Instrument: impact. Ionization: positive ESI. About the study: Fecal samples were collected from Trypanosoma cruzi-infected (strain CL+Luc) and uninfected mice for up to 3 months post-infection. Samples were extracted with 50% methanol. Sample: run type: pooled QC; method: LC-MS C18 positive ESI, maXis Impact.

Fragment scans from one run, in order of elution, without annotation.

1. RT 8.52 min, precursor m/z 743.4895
87.0493	2
99.0847	2
115.0795	2
117.0947	5
157.1085	4
175.1349	7
186.1297	2
215.1494	1
233.1776	2
313.2027	2
331.2129	2
361.1862	3
371.2387	1
389.2542	5
419.2259	3
447.2939	3
448.2993	2
477.2642	3
505.3347	3
535.3093	2
563.3762	2
593.3535	3
651.3897	2
679.4562	1
709.4324	4
710.4407	1
714.9888	1
743.4874	100

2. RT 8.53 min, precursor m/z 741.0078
99.0851	24
103.0446	34
117.0957	100
157.1087	32
157.1260	23
175.1360	69
186.1293	21
205.1105	24
233.1789	41
255.1633	16
302.2083	17
313.2013	29
331.2112	18
371.2439	20
389.2541	51
409.2710	24
419.2269	16
438.2933	24
447.2934	26
448.3006	19
477.2699	21
496.3373	28
505.3368	21
563.3786	24
593.3552	35
651.3967	27
709.4246	18
737.4947	39

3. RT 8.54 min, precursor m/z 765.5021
87.0503	3
99.0860	3
103.0446	4
108.0899	2
115.0796	2
117.0958	8
157.1095	2
157.1283	2
165.0866	2
175.1371	6
186.1273	5
233.1768	3
255.1602	2
313.2043	2
371.2411	2
389.2549	6
405.2101	4
447.2946	4
463.2551	2
505.3374	3
521.2883	2
563.3739	3
579.3287	3
621.4135	3
637.3775	2
695.4197	3
753.4642	3
765.4998	100

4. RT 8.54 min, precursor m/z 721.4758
99.0858	1
103.0451	3
117.0961	6
133.0912	2
157.1080	3
161.0846	1
175.1377	5
186.1259	1
233.1793	4
313.1984	1
317.1622	2
331.2182	2
375.1990	4
389.2557	3
433.2430	3
447.2980	4
491.2876	4
505.3347	2
549.3342	3
563.3783	1
607.3672	1
665.4057	3
692.4710	2
692.9774	1
718.4628	3
719.1138	2
719.4999	2
721.4741	100

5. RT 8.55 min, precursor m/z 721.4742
99.0849	2
103.0450	2
108.0920	1
117.0952	7
157.1073	4
157.1279	2
161.0851	2
175.1389	3
179.1014	1
186.1289	3
215.1483	1
233.1825	2
313.2035	2
331.2110	2
371.2448	2
375.2030	2
389.2511	2
433.2440	3
447.2943	2
491.2844	3
505.3341	2
549.3202	2
607.3679	3
664.4341	2
665.4031	2
692.9676	2
718.4600	2
721.4738	100

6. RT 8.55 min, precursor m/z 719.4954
99.0858	37
103.0436	32
108.0887	15
115.0810	30
117.0961	73
157.1127	20
175.1376	100
179.1003	14
186.1287	23
233.1758	41
313.2003	23
331.2130	21
371.2427	17
375.2020	16
389.2527	43
433.2410	40
447.3000	39
491.2878	52
505.3323	26
549.3229	36
563.4032	14
564.3795	14
603.3951	14
607.3750	20
665.4077	46
679.4641	16
692.4672	20
692.9725	15

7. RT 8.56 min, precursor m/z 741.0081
99.0845	31
103.0445	27
108.0931	22
115.0794	22
117.0960	98
157.1274	32
175.1358	100
186.1270	34
233.1791	56
291.2185	21
361.1845	21
371.2509	20
380.2506	22
389.2542	46
438.2928	39
447.3010	22
467.3089	32
496.3340	43
505.3356	21
525.3508	34
535.3027	25
563.3712	26
621.4181	25
651.4016	29
709.4351	23
737.4987	93
737.9905	22
738.5016	22

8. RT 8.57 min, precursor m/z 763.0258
87.0495	12
99.0842	12
115.0808	14
117.0951	23
131.0759	9
133.0908	9
137.1118	11
157.1249	13
175.1371	19
186.1281	7
233.1785	7
244.1721	6
255.1673	8
389.2513	11
447.2921	6
463.2536	7
496.3352	8
505.3292	12
563.3702	8
621.4266	7
637.3978	7
695.4160	8
753.4733	6
759.0189	24
759.5146	100
759.8555	6
760.0197	32
760.5189	22

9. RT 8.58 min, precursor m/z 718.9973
99.0849	26
100.0902	19
103.0447	61
115.0802	38
117.0968	100
157.1070	45
157.1242	57
161.0854	20
175.1369	76
186.1294	31
219.1284	23
233.1787	71
299.1501	31
308.2935	21
313.2019	23
331.2128	41
375.2126	23
389.2553	59
433.2445	53
447.2921	40
491.2864	19
505.3376	26
550.3224	30
563.3792	31
607.3640	25
665.3940	25
692.4708	46
715.4943	89

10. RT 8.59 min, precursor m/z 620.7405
87.0520	4
97.0706	5
108.0891	5
115.0806	6
117.0962	15
133.0922	10
157.1075	5
157.1261	6
173.1039	4
175.1352	14
233.1790	6
313.2044	8
329.1912	5
331.2061	6
389.2575	10
397.2318	4
447.2907	9
448.2967	5
455.2736	5
481.2641	6
484.2951	4
539.3088	7
563.3773	6
571.3621	5
597.3414	6
618.0494	4
619.0447	7
620.7356	100

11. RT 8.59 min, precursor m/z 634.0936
87.0490	23
89.0650	22
99.0837	25
115.0796	33
117.0971	86
133.0898	38
157.1240	22
159.1420	20
175.1359	73
233.1785	42
313.1977	23
331.2118	22
371.2435	18
389.2515	100
429.2813	23
447.2921	71
448.2899	21
449.3096	20
504.3325	22
505.3361	65
506.3245	23
520.7684	18
563.3727	51
564.3818	33
583.3302	26
621.4119	37
622.4236	27
631.3889	33

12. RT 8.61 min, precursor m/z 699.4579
99.0871	3
117.0587	3
117.0957	7
133.0896	4
144.0791	2
151.0905	2
157.1262	4
166.0968	3
175.1367	7
177.1167	3
186.1132	2
186.1280	3
197.1191	3
233.1819	2
331.2145	3
389.2111	3
389.2493	5
405.2532	2
447.2898	4
505.3149	4
563.3386	3
621.3843	2
670.4689	3
679.4550	2
697.4064	2
697.4399	3
697.7640	2
699.4590	100

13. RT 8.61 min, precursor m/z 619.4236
108.0891	42
115.0815	41
117.0947	100
133.0910	52
166.0922	39
175.1367	60
177.1172	63
233.1809	20
313.1982	31
387.2411	23
389.2565	70
397.2285	25
447.2946	58
448.2900	26
455.2799	29
484.2980	34
484.7944	25
505.3376	44
539.3027	35
540.0031	22
540.3101	20
563.3805	30
597.3491	47
600.3798	32
616.3899	49

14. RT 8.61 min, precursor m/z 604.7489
87.0506	25
89.0647	29
99.0859	32
115.0805	35
117.0968	100
133.0891	42
157.1271	36
175.1347	37
186.1314	36
233.1760	28
313.1971	26
353.1875	25
375.2166	30
380.2519	23
389.2503	88
429.2780	31
437.2419	45
445.2736	28
447.2904	82
448.2970	25
495.2742	25
505.3371	64
520.3248	25
553.3171	47
563.3820	73
579.3845	34
601.3726	28
601.4976	23

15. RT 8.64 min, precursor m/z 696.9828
87.0500	53
99.0845	40
101.1025	32
108.0918	30
115.0808	47
117.0597	51
117.0960	98
133.0909	32
157.1066	41
157.1254	54
175.1375	92
221.1414	29
313.2032	31
331.2144	29
371.2410	45
389.2217	45
389.2525	100
447.2624	74
505.3034	59
563.3397	64
621.3870	48
639.7503	38
670.4584	54
670.9544	59
671.4818	26
679.4252	47
680.4318	30
693.9680	30

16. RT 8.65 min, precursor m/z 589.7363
99.0847	33
115.0801	44
117.0948	85
133.0928	50
144.0808	26
157.1214	26
175.1371	100
186.1278	27
233.1765	30
313.1964	49
331.2109	55
336.0729	28
371.2397	48
382.2276	26
389.2503	98
393.2143	66
411.2491	28
440.2673	32
447.2906	96
451.2529	34
498.3124	32
505.3365	52
509.2925	30
548.3574	29
563.3738	43
567.3332	47
586.3703	32
587.5499	91

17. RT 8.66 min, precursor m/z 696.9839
81.0374	22
89.0654	23
99.0843	32
115.0807	50
117.0612	29
117.0957	100
133.0910	24
157.1083	37
157.1252	46
175.0985	22
175.1358	79
186.1242	35
233.1774	65
313.1981	32
371.2443	25
389.2187	43
389.2482	47
447.2586	53
447.2880	42
505.3003	42
505.3418	28
563.3411	20
621.3854	30
639.7620	22
670.4617	41
670.9623	45
679.4271	44
693.4735	55

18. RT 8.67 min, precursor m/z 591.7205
89.0647	4
115.0787	4
117.0968	6
133.0923	4
166.0972	4
175.1337	6
210.0433	4
233.1763	3
313.2036	8
331.2135	4
353.2119	5
371.2422	5
389.2504	14
393.2130	7
440.2736	5
447.2934	9
469.2960	3
498.3119	6
498.8116	4
505.3286	12
506.3455	4
509.2879	5
563.3759	6
567.3361	4
585.3728	4
586.3748	3
589.0277	6
591.7212	100

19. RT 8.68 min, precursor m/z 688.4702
89.0643	30
115.0802	29
117.0932	81
157.1292	38
175.1345	59
186.1226	28
233.1785	35
313.2050	34
371.2433	33
389.2199	34
389.2538	31
429.2812	25
447.2908	25
505.3086	54
549.3593	28
563.3392	24
563.3909	52
621.3896	32
629.7493	28
669.4324	25
684.7863	74
685.1165	61
685.4446	100
686.1128	25

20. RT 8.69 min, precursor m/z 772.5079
81.0369	2
87.0505	2
99.0850	2
103.0456	2
115.0789	2
117.0955	7
157.1090	3
157.1255	4
175.1358	6
186.1264	3
233.1795	5
255.1571	2
291.2181	2
313.1995	2
331.2108	2
361.1827	2
389.2536	4
419.2249	2
447.2927	3
477.2685	2
487.3281	2
505.3348	3
535.3090	2
621.4130	2
651.3929	4
767.4801	2
768.4773	2
772.5074	100

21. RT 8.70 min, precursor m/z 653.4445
87.0507	71
89.0646	89
99.0832	47
115.0809	58
117.0959	100
133.0896	95
175.1332	98
177.1174	55
221.1440	55
233.1722	51
347.2081	47
349.1781	38
389.2528	43
411.2453	39
447.3003	73
505.3080	51
535.3452	59
567.3368	41
581.3445	46
593.3963	40
595.3987	72
595.7393	56
596.0611	60
609.3776	40
623.4104	45
637.4085	79
650.4258	53
651.4073	39

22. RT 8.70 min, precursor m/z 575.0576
87.0494	36
117.0956	98
157.1062	36
175.1365	81
313.2020	39
331.1995	33
389.2505	76
390.2581	25
407.2321	38
447.2953	100
462.8105	27
476.2985	32
505.3353	62
523.3074	40
563.3706	28
571.7032	38
573.3711	28
573.4371	39

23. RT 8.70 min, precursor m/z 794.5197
87.0510	3
99.0851	2
103.0443	4
117.0949	11
157.1081	5
163.1013	2
175.1401	5
186.1258	5
233.1780	3
313.2032	2
331.2097	2
347.1742	2
389.2533	6
405.2111	3
447.2955	4
463.2567	4
505.3351	4
563.3781	2
579.3355	4
621.4247	2
637.3716	4
695.4181	4
737.4913	2
753.4579	2
791.5136	2
791.8524	3
792.5238	2
794.5203	100

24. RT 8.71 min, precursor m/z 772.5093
99.0854	5
103.0417	2
115.0813	2
117.0962	8
147.0695	2
157.1081	3
157.1268	5
175.1375	7
186.1283	4
215.1523	2
233.1780	4
313.1975	2
331.2126	3
361.1820	2
371.2379	2
389.2538	4
419.2260	4
447.2917	5
477.2669	3
505.3408	3
506.3427	2
535.3113	3
563.3826	2
593.3489	2
651.3918	3
709.4366	4
767.4738	4
772.5080	100

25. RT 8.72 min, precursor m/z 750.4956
99.0861	4
103.0444	2
108.0913	2
115.0800	2
117.0965	10
157.1083	2
157.1267	4
175.1365	6
186.1275	5
233.1790	5
331.2129	3
375.2017	3
389.2513	3
429.2830	2
433.2402	4
447.2973	3
491.2859	3
505.3411	3
563.3806	2
607.3691	2
621.4184	3
665.4130	4
723.4490	3
747.4885	11
747.8224	9
748.1581	8
748.4909	4
750.4952	100

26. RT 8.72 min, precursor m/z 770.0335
87.0501	39
99.0847	43
115.0811	22
117.0964	95
147.0698	28
157.1080	21
157.1264	26
172.0946	30
175.1359	100
186.1281	45
215.1491	24
233.1773	49
331.2102	30
361.1834	23
389.2546	29
419.2287	24
447.2964	39
477.2668	41
505.3339	26
535.3124	24
563.3801	24
593.3622	24
651.3944	49
709.4305	42
766.5159	31
767.0101	20
767.4759	59
768.4787	40

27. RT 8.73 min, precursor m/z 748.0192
99.0859	12
103.0442	13
108.0894	8
115.0804	7
117.0962	28
157.1076	13
157.1283	10
161.0842	11
175.1372	27
186.1301	15
215.1472	8
233.1812	18
291.2198	9
375.2062	15
389.2532	11
433.2429	20
447.2932	24
491.2788	13
505.3353	12
549.3228	15
563.3786	10
607.3632	10
665.4085	14
723.4568	16
744.8489	67
745.1789	100
745.5134	61
745.8520	27

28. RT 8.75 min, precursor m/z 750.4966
87.0515	2
99.0851	2
103.0442	3
115.0815	2
117.0964	6
157.1244	3
175.1358	6
186.1295	3
233.1778	4
313.2010	2
331.2119	2
375.2043	2
389.2485	4
433.2371	4
447.2931	4
491.2795	1
505.3376	3
549.3224	2
563.3734	2
607.3694	3
665.4166	2
721.5007	2
723.4456	4
747.4861	11
747.8223	9
748.1535	7
748.4906	7
750.4957	100

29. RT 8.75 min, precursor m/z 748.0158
89.0642	9
99.0858	13
103.0444	16
108.0907	15
115.0788	15
117.0962	36
157.1272	28
161.0858	11
175.1368	32
186.1285	15
233.1809	19
331.2145	9
375.2077	10
433.2411	20
447.2918	17
491.2861	15
505.3305	12
549.3323	14
607.3679	18
665.4084	15
666.4130	10
723.4434	11
744.4844	11
744.8472	77
745.1815	100
745.5159	81
745.8477	26
746.1898	19

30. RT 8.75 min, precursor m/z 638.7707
87.0503	27
89.0667	25
99.0877	31
115.0801	33
117.0960	100
133.0897	47
157.1264	41
166.0949	36
175.1366	70
177.1182	36
233.1763	56
255.1620	24
313.2028	56
331.2123	42
371.2385	29
389.2512	42
421.2455	24
433.2756	24
447.2951	76
505.3390	45
523.3105	29
542.3471	25
563.3790	32
597.3525	31
621.4162	43
623.3955	29
635.4176	28
636.0918	32

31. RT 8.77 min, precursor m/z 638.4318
87.0476	36
99.0847	33
108.0921	24
115.0798	20
117.0962	62
133.0909	42
144.0802	38
157.1118	28
175.1374	66
177.1174	36
233.1801	21
313.1958	21
331.2102	41
344.2106	22
389.2526	58
433.2716	19
445.2801	20
447.2921	100
448.2963	30
481.2613	29
505.3318	49
506.3359	27
539.3003	24
549.3590	22
563.3711	29
597.3402	34
621.4220	28
636.0698	21

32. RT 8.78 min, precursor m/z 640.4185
87.0503	4
115.0799	5
117.0937	10
133.0914	5
157.1063	4
175.1367	8
177.1165	8
233.1786	5
313.2041	6
331.2157	4
371.2404	7
389.2505	8
445.2785	4
447.2923	13
455.2741	5
481.2592	5
491.3153	5
505.3359	10
539.3015	8
563.3850	6
564.3784	4
585.3965	4
585.7250	4
621.4149	6
637.4040	7
637.6735	4
637.9271	4
640.4196	100

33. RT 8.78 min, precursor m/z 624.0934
87.0510	13
89.0660	11
99.0856	11
117.0957	32
133.0924	20
157.1253	10
175.1366	33
177.1168	13
233.1797	9
331.2159	20
371.2469	12
389.2520	24
393.2127	9
429.2872	11
437.2354	11
447.2939	23
462.2802	14
491.3060	10
505.3375	17
527.8140	9
563.3761	19
593.3888	10
607.3966	11
611.3577	15
620.7233	10
621.4110	16
622.0317	100

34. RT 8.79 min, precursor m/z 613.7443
87.0490	4
108.0918	4
115.0820	5
117.0952	9
157.1090	3
175.1362	6
177.1196	4
233.1780	3
313.1965	5
360.2119	4
389.2174	4
389.2540	8
407.1868	6
447.2902	8
505.3011	5
505.3374	6
581.3143	3
596.0533	3
610.3751	5
610.6571	4
610.7346	100
611.0699	66
611.3445	7
611.4044	61
611.7352	31
612.0629	6

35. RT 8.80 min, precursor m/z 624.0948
87.0488	15
89.0661	19
99.0839	12
115.0818	20
117.0950	47
133.0877	28
157.1288	17
175.1362	15
197.1211	14
233.1800	26
313.2010	14
331.2118	31
389.2552	47
404.2312	12
433.2587	16
437.2411	13
447.2920	42
462.2814	21
491.3081	17
495.2746	13
505.3334	27
520.3199	18
563.3810	15
607.3900	19
611.3624	14
620.7338	17
621.4229	30
622.0274	100

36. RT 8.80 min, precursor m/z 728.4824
99.0841	2
115.0787	2
117.0595	3
117.0964	7
157.1105	3
157.1264	4
175.1358	6
186.1272	2
233.1762	3
313.1983	2
331.1732	2
331.2159	2
371.2393	2
389.2180	3
389.2502	3
447.2641	4
447.2887	4
505.3100	3
506.2985	2
506.3268	2
563.3489	3
621.3790	2
621.4166	3
679.4274	2
703.4632	2
703.7905	2
704.1257	2
728.4833	100

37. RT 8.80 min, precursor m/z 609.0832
99.0846	39
115.0796	45
117.0949	46
133.0882	26
144.0793	27
157.1064	25
157.1263	34
175.1362	100
186.1271	39
233.1788	63
313.2056	30
371.2368	36
389.2527	84
393.2153	25
447.2922	69
469.2867	39
469.7956	25
498.3129	33
505.3389	84
509.2956	26
534.8329	25
563.3715	35
567.3377	41
581.3570	25
606.0612	32

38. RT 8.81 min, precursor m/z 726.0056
99.0865	35
108.0930	18
115.0807	20
117.0955	100
133.0903	22
157.1077	21
157.1260	37
175.1370	63
186.1252	26
215.1456	19
233.1784	49
291.2206	19
371.2427	19
389.2171	27
389.2562	42
447.2631	50
447.2909	48
505.3021	26
505.3377	21
506.3406	18
563.3353	30
621.3754	22
679.4208	24
699.4745	34
699.9813	24
703.4655	18
703.8011	18
722.4772	17

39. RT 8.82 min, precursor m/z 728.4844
99.0861	3
108.0922	2
115.0813	2
117.0603	2
117.0958	10
157.1083	2
157.1244	2
175.1024	2
175.1382	7
186.1285	2
215.1482	1
233.1775	2
313.2036	2
331.2159	2
389.2145	3
389.2582	4
447.2704	3
447.2901	3
448.2626	1
505.2975	2
505.3355	4
563.3767	3
621.3838	3
679.4390	3
703.4553	1
703.7899	2
704.1369	2
728.4828	100

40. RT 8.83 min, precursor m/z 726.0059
99.0855	43
108.0898	22
115.0824	23
117.0600	20
117.0958	100
133.0906	17
157.1098	34
175.1362	61
186.1273	18
215.1479	17
233.1785	22
313.2032	21
331.2112	20
371.2406	20
389.2198	22
389.2540	40
447.2645	26
447.2849	30
505.3038	31
506.3353	19
563.3342	17
621.3862	21
621.4252	23
679.4257	22
699.9883	17
703.4687	24
722.4812	44
723.1393	21

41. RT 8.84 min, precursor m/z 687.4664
89.0646	24
99.0877	44
115.0807	41
117.0963	100
133.0895	26
144.0817	37
175.1370	74
177.1197	52
188.1082	21
233.1764	25
349.1880	28
389.2429	20
393.2083	25
405.2498	27
435.2641	21
463.2874	30
505.3210	30
629.4209	21
629.7610	41
667.4142	21
679.7596	23
681.4229	26
683.4280	23
684.4388	44
684.9624	33
685.1132	23
685.2125	21
685.4551	39

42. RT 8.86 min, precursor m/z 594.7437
87.0510	19
99.0857	18
115.0794	29
117.0962	100
133.0904	29
144.0827	22
175.1397	47
177.1190	19
310.3198	18
313.2035	21
331.2065	21
349.1852	38
371.2403	28
389.2491	73
407.2220	21
447.2927	73
448.2972	21
465.2734	23
491.3129	19
505.3301	90
506.3279	21
523.3099	29
563.3755	57
581.3455	27
591.7125	20
591.8785	19
592.1305	27
592.3816	44

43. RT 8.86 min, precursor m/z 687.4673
87.0493	74
99.0865	54
115.0805	62
117.0955	100
133.0903	79
157.1260	38
175.1366	79
177.1172	48
188.1064	34
233.1779	61
389.2501	57
403.2469	32
469.2765	34
477.2973	37
505.3380	75
507.3115	40
621.4253	45
623.3968	38
629.4342	50
629.7537	88
630.0858	42
630.4405	34
637.4134	34
679.4542	44
684.4525	73
684.9626	58
685.2120	83
685.4636	59

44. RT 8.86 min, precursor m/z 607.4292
87.0505	42
117.0944	46
133.0892	29
144.0808	21
157.1141	19
175.1354	49
233.1768	28
255.1601	31
313.2038	25
331.2096	28
389.2501	52
393.2143	40
411.2505	28
440.7765	29
447.2962	59
503.3168	27
505.3291	78
563.3781	30
567.3307	30
581.3773	19
581.7202	29
604.4073	36
605.3923	100
605.7257	52

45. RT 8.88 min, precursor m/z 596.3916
87.0491	4
89.0656	3
99.0853	3
115.0787	3
117.0956	11
133.0901	7
175.1379	11
310.3160	3
313.2026	8
331.2122	8
349.1833	10
389.2515	12
407.2220	4
409.2604	3
418.2575	5
429.2811	3
439.2889	3
447.2920	15
448.2922	5
465.2738	4
476.3002	3
505.3326	11
506.3357	3
523.3086	4
563.3781	5
581.3544	9
594.3671	3
596.3917	100

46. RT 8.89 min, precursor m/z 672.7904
89.0658	7
99.0873	5
115.0795	5
117.0958	14
133.0914	5
157.1280	6
166.0939	4
175.1361	8
177.1144	5
233.1794	5
313.2017	4
349.1842	3
375.2280	4
389.2513	4
433.2687	4
447.2881	5
477.3048	3
491.3000	3
535.3432	4
614.7410	4
621.4302	3
667.4272	3
669.4417	20
669.7677	5
669.9469	14
670.4577	100
670.7076	4
670.9578	62

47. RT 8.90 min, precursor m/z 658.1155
87.0517	51
89.0652	55
99.0855	51
115.0795	32
117.0958	73
133.0919	100
151.0901	27
157.1256	50
175.1383	71
177.1157	45
313.2016	33
363.2016	40
389.2518	47
391.2296	42
405.2438	36
410.2412	29
435.2502	28
449.2664	32
463.2934	30
505.3383	51
593.3878	32
600.4025	37
621.4236	32
625.3740	28
639.4041	31
654.7654	47
655.0959	53
655.4311	59

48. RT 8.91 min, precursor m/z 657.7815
87.0492	19
99.0848	23
115.0803	44
117.0954	100
133.0909	36
144.0809	15
175.1379	34
176.1418	14
177.1165	49
233.1762	22
305.1609	20
363.2035	15
389.2530	30
403.2484	16
405.2519	21
421.2475	18
447.2915	47
505.3343	33
521.3322	16
551.3340	22
553.2897	15
579.3677	15
595.3682	17
621.4172	17
651.4359	19
654.7623	39
655.0995	24
655.4366	35

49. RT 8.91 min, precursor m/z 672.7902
87.0498	8
89.0648	6
99.0876	10
115.0792	12
117.0951	27
133.0931	10
144.0827	6
157.1278	10
166.0935	7
175.1374	19
177.1171	9
233.1783	7
291.2202	6
388.2458	6
389.2501	16
447.2964	12
525.2869	6
564.3689	8
565.3609	7
593.3757	6
622.4183	6
641.3569	6
669.4467	19
669.9496	16
670.3854	7
670.4567	100
670.7169	6
670.9592	79

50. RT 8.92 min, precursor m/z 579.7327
117.0960	100
133.0891	38
157.1102	28
157.1261	33
175.1375	64
233.1750	29
299.1411	45
305.1620	41
313.2043	38
363.2023	27
389.2513	50
421.2427	40
447.2967	80
505.3374	73
506.3458	27
512.3267	24
563.3761	46
576.7040	29
577.0416	44

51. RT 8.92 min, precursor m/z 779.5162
81.0367	3
87.0496	2
115.0802	5
117.0959	11
157.1269	5
175.1377	4
186.1253	2
233.1756	3
313.2034	3
389.2536	5
433.2393	3
438.2879	3
447.2934	4
448.3050	2
489.3200	2
496.3346	3
505.3334	4
525.3529	2
549.3397	2
563.3799	3
576.3796	2
607.3736	4
621.4175	2
665.4144	3
679.4600	3
723.4781	4
737.5068	2
779.5167	100
